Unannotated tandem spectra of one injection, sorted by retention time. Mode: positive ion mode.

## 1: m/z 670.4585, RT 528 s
670.4557 ; intensité 100
184.0722 ; intensité 15
283.2648 ; intensité 15
311.2920 ; intensité 13
622.0274 ; intensité 11
284.2664 ; intensité 8
667.5193 ; intensité 6
309.2755 ; intensité 5
280.1881 ; intensité 5
667.6121 ; intensité 5
668.6225 ; intensité 5
667.4796 ; intensité 4

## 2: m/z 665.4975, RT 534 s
665.4985 ; intensité 100
622.0267 ; intensité 19
283.2634 ; intensité 14
309.2793 ; intensité 11
184.0718 ; intensité 10
311.2945 ; intensité 6
353.2250 ; intensité 6
663.4624 ; intensité 5
226.9526 ; intensité 4
284.2682 ; intensité 4

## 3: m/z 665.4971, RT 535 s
665.4958 ; intensité 100
283.2618 ; intensité 23
309.2756 ; intensité 21
622.0284 ; intensité 20
311.2945 ; intensité 20
663.4785 ; intensité 13
184.0717 ; intensité 12
310.2833 ; intensité 6
409.2569 ; intensité 5

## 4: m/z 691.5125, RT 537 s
691.5124 ; intensité 100
689.4961 ; intensité 7
184.0726 ; intensité 6
353.2275 ; intensité 5
688.4772 ; intensité 4
409.2618 ; intensité 2
505.3335 ; intensité 1
688.7820 ; intensité 1
689.3407 ; intensité 1
410.2602 ; intensité 1

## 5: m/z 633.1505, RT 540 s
633.1495 ; intensité 100
630.0843 ; intensité 34
357.0655 ; intensité 33
630.4199 ; intensité 31
226.9526 ; intensité 21
630.7533 ; intensité 16
223.0626 ; intensité 11
285.0082 ; intensité 11
356.0666 ; intensité 10
361.0291 ; intensité 10
224.0655 ; intensité 9
598.4101 ; intensité 8
355.0712 ; intensité 8
301.0576 ; intensité 8

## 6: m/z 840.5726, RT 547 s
184.0730 ; intensité 100
840.5739 ; intensité 13
781.5017 ; intensité 12
657.5063 ; intensité 10
785.4768 ; intensité 9
661.4775 ; intensité 8
838.5609 ; intensité 8
185.0762 ; intensité 6
659.4658 ; intensité 6
782.5046 ; intensité 6
783.4632 ; intensité 4
658.5087 ; intensité 4

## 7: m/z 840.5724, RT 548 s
184.0728 ; intensité 100
840.5735 ; intensité 16
657.5067 ; intensité 14
781.5016 ; intensité 13
782.5013 ; intensité 8
838.5584 ; intensité 7
785.4738 ; intensité 7
185.0748 ; intensité 5
661.4787 ; intensité 5
658.5108 ; intensité 5

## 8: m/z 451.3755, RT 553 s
451.3741 ; intensité 100
184.0710 ; intensité 13

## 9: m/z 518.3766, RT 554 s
361.1925 ; intensité 100
417.2554 ; intensité 51
473.3190 ; intensité 30
362.1960 ; intensité 24
305.1299 ; intensité 24
418.2592 ; intensité 17
474.3206 ; intensité 10
451.3748 ; intensité 6
249.0669 ; intensité 5

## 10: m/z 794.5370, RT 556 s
184.0727 ; intensité 100
611.4660 ; intensité 11
735.4583 ; intensité 10
794.5312 ; intensité 6
185.0768 ; intensité 5
612.4688 ; intensité 5
613.4820 ; intensité 5
736.4611 ; intensité 4

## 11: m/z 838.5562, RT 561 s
184.0728 ; intensité 100
655.4924 ; intensité 42
838.5586 ; intensité 39
779.4856 ; intensité 31
656.4949 ; intensité 17
780.4877 ; intensité 13
781.4957 ; intensité 9
657.5072 ; intensité 9
146.9808 ; intensité 7
226.9497 ; intensité 6
86.0970 ; intensité 5

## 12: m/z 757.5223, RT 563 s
184.0724 ; intensité 100
757.5223 ; intensité 64
146.9824 ; intensité 14
697.4778 ; intensité 11
573.4877 ; intensité 6
551.5002 ; intensité 4

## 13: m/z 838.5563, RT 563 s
184.0725 ; intensité 100
655.4922 ; intensité 32
838.5602 ; intensité 26
779.4865 ; intensité 21
656.4924 ; intensité 13
780.4858 ; intensité 12
146.9816 ; intensité 8
226.9496 ; intensité 8
657.4976 ; intensité 7
185.0743 ; intensité 6
781.4955 ; intensité 6

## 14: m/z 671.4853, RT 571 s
671.4870 ; intensité 100
335.2204 ; intensité 10
283.2631 ; intensité 8
184.0716 ; intensité 7
669.4788 ; intensité 5
311.2949 ; intensité 4
668.6248 ; intensité 4
284.2643 ; intensité 3
669.1116 ; intensité 3
391.2465 ; intensité 3
265.9601 ; intensité 2
336.2213 ; intensité 2
226.9519 ; intensité 2
669.6318 ; intensité 2

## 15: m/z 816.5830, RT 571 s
184.0727 ; intensité 100
816.5755 ; intensité 11
761.4756 ; intensité 10
637.4838 ; intensité 9
185.0760 ; intensité 5

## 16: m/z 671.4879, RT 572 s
671.4879 ; intensité 100
311.2946 ; intensité 7
283.2630 ; intensité 7
335.2185 ; intensité 6
669.4698 ; intensité 5
668.6218 ; intensité 4
391.2475 ; intensité 3
184.0737 ; intensité 2
531.3746 ; intensité 2
284.2697 ; intensité 2
557.3837 ; intensité 2
392.2484 ; intensité 2
337.2749 ; intensité 2
669.6268 ; intensité 2

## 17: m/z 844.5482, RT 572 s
184.0735 ; intensité 100
661.4841 ; intensité 59
785.4751 ; intensité 59
844.5499 ; intensité 57
662.4852 ; intensité 28
786.4741 ; intensité 28
146.9819 ; intensité 18
663.4940 ; intensité 18
787.4883 ; intensité 14
86.0975 ; intensité 11
788.4923 ; intensité 8
841.5746 ; intensité 7
664.5084 ; intensité 6
842.5834 ; intensité 6

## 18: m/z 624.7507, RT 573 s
622.0297 ; intensité 100
623.0333 ; intensité 17
540.0057 ; intensité 10

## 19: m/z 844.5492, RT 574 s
184.0733 ; intensité 100
785.4747 ; intensité 65
661.4833 ; intensité 59
844.5470 ; intensité 56
662.4883 ; intensité 31
786.4769 ; intensité 28
146.9826 ; intensité 25
663.4951 ; intensité 18
787.4828 ; intensité 17
86.0977 ; intensité 15
842.5895 ; intensité 11
664.4918 ; intensité 7
788.5023 ; intensité 5
789.4984 ; intensité 5

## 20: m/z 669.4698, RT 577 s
669.4723 ; intensité 100
283.2622 ; intensité 39
311.2918 ; intensité 24
226.9489 ; intensité 16
622.0343 ; intensité 13
309.2763 ; intensité 12
667.6063 ; intensité 11
389.2351 ; intensité 9
666.6033 ; intensité 8
158.9646 ; intensité 8
284.2656 ; intensité 8
667.5319 ; intensité 6
333.1978 ; intensité 6
312.2973 ; intensité 5

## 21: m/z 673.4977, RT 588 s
673.5024 ; intensité 100
670.4683 ; intensité 10
265.9598 ; intensité 10
335.2196 ; intensité 9
671.4765 ; intensité 9
226.9526 ; intensité 5
184.0729 ; intensité 4
129.9881 ; intensité 4
671.4288 ; intensité 4

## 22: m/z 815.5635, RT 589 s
815.5616 ; intensité 100
184.0723 ; intensité 97
226.9514 ; intensité 8
761.4640 ; intensité 8
637.4805 ; intensité 7
782.5646 ; intensité 7
146.9798 ; intensité 7
783.5692 ; intensité 6
723.4962 ; intensité 6
635.4628 ; intensité 5
813.5507 ; intensité 5
785.4669 ; intensité 5
812.5165 ; intensité 4
185.0788 ; intensité 4

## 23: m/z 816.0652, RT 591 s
184.0726 ; intensité 100
816.0671 ; intensité 93
759.4580 ; intensité 11
226.9522 ; intensité 9
637.4800 ; intensité 9
635.4668 ; intensité 8
146.9813 ; intensité 8
761.4741 ; intensité 7
673.5215 ; intensité 7
782.5627 ; intensité 6
185.0764 ; intensité 6
785.4750 ; intensité 5
814.5510 ; intensité 5
86.0969 ; intensité 4

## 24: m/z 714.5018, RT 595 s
283.2632 ; intensité 100
573.4886 ; intensité 85
255.2324 ; intensité 77
714.4979 ; intensité 77
574.4897 ; intensité 43
312.2888 ; intensité 36
340.3200 ; intensité 25
645.4703 ; intensité 20
590.5130 ; intensité 15
226.9518 ; intensité 13
284.2675 ; intensité 13
712.4787 ; intensité 12
256.2343 ; intensité 11
184.0719 ; intensité 10

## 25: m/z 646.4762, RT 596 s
646.4762 ; intensité 100
333.2025 ; intensité 21
389.2282 ; intensité 18
164.9196 ; intensité 12
310.8348 ; intensité 6
142.9355 ; intensité 5
158.9622 ; intensité 5
313.2737 ; intensité 5
334.2018 ; intensité 4

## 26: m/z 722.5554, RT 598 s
722.5543 ; intensité 100
119.0849 ; intensité 13
184.0716 ; intensité 13
158.9628 ; intensité 7
226.9495 ; intensité 7
719.4996 ; intensité 5
243.9416 ; intensité 4
133.0622 ; intensité 3
265.2573 ; intensité 3

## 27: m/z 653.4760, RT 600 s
653.4744 ; intensité 100
297.2788 ; intensité 31
283.2622 ; intensité 26
311.2953 ; intensité 17
226.9513 ; intensité 13
269.2472 ; intensité 12
317.2072 ; intensité 8
373.2325 ; intensité 8
651.4494 ; intensité 8
158.9647 ; intensité 7
255.2312 ; intensité 7
298.2819 ; intensité 6
650.1036 ; intensité 5
634.0917 ; intensité 5

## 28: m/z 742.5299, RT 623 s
283.2625 ; intensité 100
742.5271 ; intensité 70
311.2941 ; intensité 34
340.3210 ; intensité 30
255.2312 ; intensité 25
284.2665 ; intensité 18
312.2910 ; intensité 18
368.3547 ; intensité 9
380.3117 ; intensité 9
341.3232 ; intensité 8
256.2364 ; intensité 8
226.9502 ; intensité 7
618.5450 ; intensité 6
408.3481 ; intensité 4

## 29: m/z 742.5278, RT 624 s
283.2626 ; intensité 100
742.5276 ; intensité 72
340.3221 ; intensité 46
311.2953 ; intensité 46
255.2315 ; intensité 27
284.2656 ; intensité 26
265.9604 ; intensité 15
368.3545 ; intensité 15
312.2920 ; intensité 14
618.5432 ; intensité 11
226.9520 ; intensité 11
341.3252 ; intensité 8
380.3132 ; intensité 8
256.2306 ; intensité 8

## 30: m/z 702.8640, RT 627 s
226.9509 ; intensité 100
158.9633 ; intensité 38
362.9258 ; intensité 12
294.9391 ; intensité 9
146.9814 ; intensité 7
90.9770 ; intensité 6
129.9871 ; intensité 5
700.5120 ; intensité 5
265.9613 ; intensité 5

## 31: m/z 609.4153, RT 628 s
609.4181 ; intensité 100
200.9518 ; intensité 24
226.9525 ; intensité 20
129.9854 ; intensité 18
90.9779 ; intensité 9
158.9667 ; intensité 8
197.9738 ; intensité 7
519.4661 ; intensité 7
282.2773 ; intensité 6
265.9598 ; intensité 6

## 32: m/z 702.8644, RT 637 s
226.9516 ; intensité 100
158.9632 ; intensité 23
362.9260 ; intensité 17
90.9772 ; intensité 8
294.9385 ; intensité 8
265.9589 ; intensité 6
430.9113 ; intensité 6
129.9881 ; intensité 4
699.5134 ; intensité 4
227.9531 ; intensité 4

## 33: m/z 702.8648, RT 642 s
226.9502 ; intensité 100
158.9638 ; intensité 23
362.9275 ; intensité 15
294.9401 ; intensité 7
90.9772 ; intensité 7
265.9626 ; intensité 6
430.9116 ; intensité 6

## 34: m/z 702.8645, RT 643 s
226.9505 ; intensité 100
158.9637 ; intensité 26
362.9230 ; intensité 10
265.9615 ; intensité 7
90.9764 ; intensité 6
430.9146 ; intensité 6
227.9544 ; intensité 6
294.9369 ; intensité 6

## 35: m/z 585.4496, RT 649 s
585.4490 ; intensité 100
255.2315 ; intensité 25
226.9513 ; intensité 11
158.9637 ; intensité 7
199.1691 ; intensité 7
283.2640 ; intensité 5
227.1996 ; intensité 5
311.2895 ; intensité 4
129.9872 ; intensité 3
90.9777 ; intensité 3
256.2345 ; intensité 3
243.9335 ; intensité 2
200.1718 ; intensité 2
531.3646 ; intensité 2

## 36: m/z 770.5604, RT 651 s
770.5610 ; intensité 100
283.2630 ; intensité 95
311.2936 ; intensité 91
226.9509 ; intensité 60
368.3520 ; intensité 40
340.3204 ; intensité 36
284.2675 ; intensité 18
312.2979 ; intensité 17
362.9279 ; intensité 12
158.9645 ; intensité 12
369.3509 ; intensité 10
430.9125 ; intensité 9
646.5891 ; intensité 8
380.3125 ; intensité 8

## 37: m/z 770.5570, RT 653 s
226.9513 ; intensité 100
770.5577 ; intensité 80
311.2937 ; intensité 71
283.2619 ; intensité 64
368.3531 ; intensité 35
340.3213 ; intensité 35
362.9279 ; intensité 20
430.9157 ; intensité 16
158.9638 ; intensité 16
312.2993 ; intensité 15
265.9616 ; intensité 11
646.5701 ; intensité 10
284.2637 ; intensité 9
380.3140 ; intensité 9

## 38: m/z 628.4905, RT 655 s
560.5044 ; intensité 100
561.5060 ; intensité 50
226.9496 ; intensité 27
562.5099 ; intensité 11
158.9643 ; intensité 11
218.9239 ; intensité 9
216.9205 ; intensité 9
90.9777 ; intensité 5
561.4435 ; intensité 5

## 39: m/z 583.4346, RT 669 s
583.4346 ; intensité 100
255.2302 ; intensité 28
498.3661 ; intensité 18
187.0709 ; intensité 16
483.3458 ; intensité 16
226.9494 ; intensité 10
311.2924 ; intensité 7
199.1704 ; intensité 7
555.4365 ; intensité 7
484.3514 ; intensité 7
227.2017 ; intensité 6
499.3712 ; intensité 6
283.2659 ; intensité 5
158.9635 ; intensité 5

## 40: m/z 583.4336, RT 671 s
583.4352 ; intensité 100
255.2298 ; intensité 30
483.3441 ; intensité 24
498.3672 ; intensité 21
187.0718 ; intensité 13
226.9498 ; intensité 11
158.9639 ; intensité 10
199.1693 ; intensité 8
311.2957 ; intensité 7
499.3699 ; intensité 7
283.2626 ; intensité 7
555.4378 ; intensité 6
227.1993 ; intensité 6
256.2332 ; intensité 5

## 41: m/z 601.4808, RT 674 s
601.4814 ; intensité 100
226.9504 ; intensité 26
158.9641 ; intensité 16
90.9782 ; intensité 10
129.9890 ; intensité 7
265.9611 ; intensité 7
349.1984 ; intensité 3
197.9757 ; intensité 2

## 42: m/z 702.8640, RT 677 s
226.9506 ; intensité 100
158.9634 ; intensité 25
362.9239 ; intensité 17
90.9774 ; intensité 7
265.9598 ; intensité 6
294.9375 ; intensité 6
227.9554 ; intensité 5
430.9140 ; intensité 5

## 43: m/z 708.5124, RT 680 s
607.3923 ; intensité 100
663.4552 ; intensité 82
551.3299 ; intensité 79
495.2658 ; intensité 75
664.4588 ; intensité 46
608.3951 ; intensité 39
552.3329 ; intensité 35
496.2685 ; intensité 19
439.2032 ; intensité 9
665.4623 ; intensité 9
609.3948 ; intensité 7
553.3365 ; intensité 6
226.9512 ; intensité 5

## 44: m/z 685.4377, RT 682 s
685.4370 ; intensité 100

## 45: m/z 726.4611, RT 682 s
685.4374 ; intensité 100
686.4403 ; intensité 46
687.4436 ; intensité 10

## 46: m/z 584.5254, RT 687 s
255.2317 ; intensité 100
282.2797 ; intensité 39
199.1667 ; intensité 38
227.2003 ; intensité 32
283.2625 ; intensité 31
584.5305 ; intensité 29
311.2924 ; intensité 25
226.9510 ; intensité 23
299.3044 ; intensité 22
158.9633 ; intensité 19
256.2375 ; intensité 12
243.9430 ; intensité 12
281.2930 ; intensité 11
300.3101 ; intensité 8

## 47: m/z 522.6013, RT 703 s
522.5988 ; intensité 100
520.5809 ; intensité 35
90.9801 ; intensité 5
270.3136 ; intensité 5
520.3436 ; intensité 3

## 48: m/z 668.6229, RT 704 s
226.9513 ; intensité 100
283.2614 ; intensité 86
311.2945 ; intensité 75
668.6241 ; intensité 40
158.9646 ; intensité 35
312.2989 ; intensité 33
284.2667 ; intensité 19
265.9641 ; intensité 15
90.9791 ; intensité 9
129.9870 ; intensité 7
197.9764 ; intensité 5
430.9103 ; intensité 5
362.9180 ; intensité 4

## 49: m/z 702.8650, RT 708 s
226.9505 ; intensité 100
158.9639 ; intensité 24
362.9249 ; intensité 18
90.9770 ; intensité 8
294.9366 ; intensité 7
430.9120 ; intensité 6
265.9627 ; intensité 4

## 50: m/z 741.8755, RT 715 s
265.9627 ; intensité 100
226.9505 ; intensité 90
158.9622 ; intensité 28
197.9723 ; intensité 24
401.9347 ; intensité 22
129.9874 ; intensité 17
362.9282 ; intensité 16
90.9772 ; intensité 13
430.9175 ; intensité 8
599.4964 ; intensité 7
469.9270 ; intensité 7
266.9690 ; intensité 6
200.9537 ; intensité 6
333.9517 ; intensité 6

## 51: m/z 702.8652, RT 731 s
226.9509 ; intensité 100
158.9638 ; intensité 24
362.9259 ; intensité 16
184.0732 ; intensité 13
90.9773 ; intensité 8
430.9140 ; intensité 8
294.9381 ; intensité 5
227.9546 ; intensité 4

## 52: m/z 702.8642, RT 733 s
226.9509 ; intensité 100
184.0727 ; intensité 26
158.9638 ; intensité 25
362.9267 ; intensité 14
90.9773 ; intensité 10
294.9365 ; intensité 5
430.9124 ; intensité 4

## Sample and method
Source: Mus musculus
MS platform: impact
Preparation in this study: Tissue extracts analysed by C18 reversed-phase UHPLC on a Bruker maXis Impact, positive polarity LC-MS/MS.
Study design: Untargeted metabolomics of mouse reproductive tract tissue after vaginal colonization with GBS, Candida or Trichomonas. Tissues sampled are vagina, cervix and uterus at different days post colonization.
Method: C18 RP-UHPLC positive maXis Impact
Treatment: GBS colonization
Material: vagina
Repository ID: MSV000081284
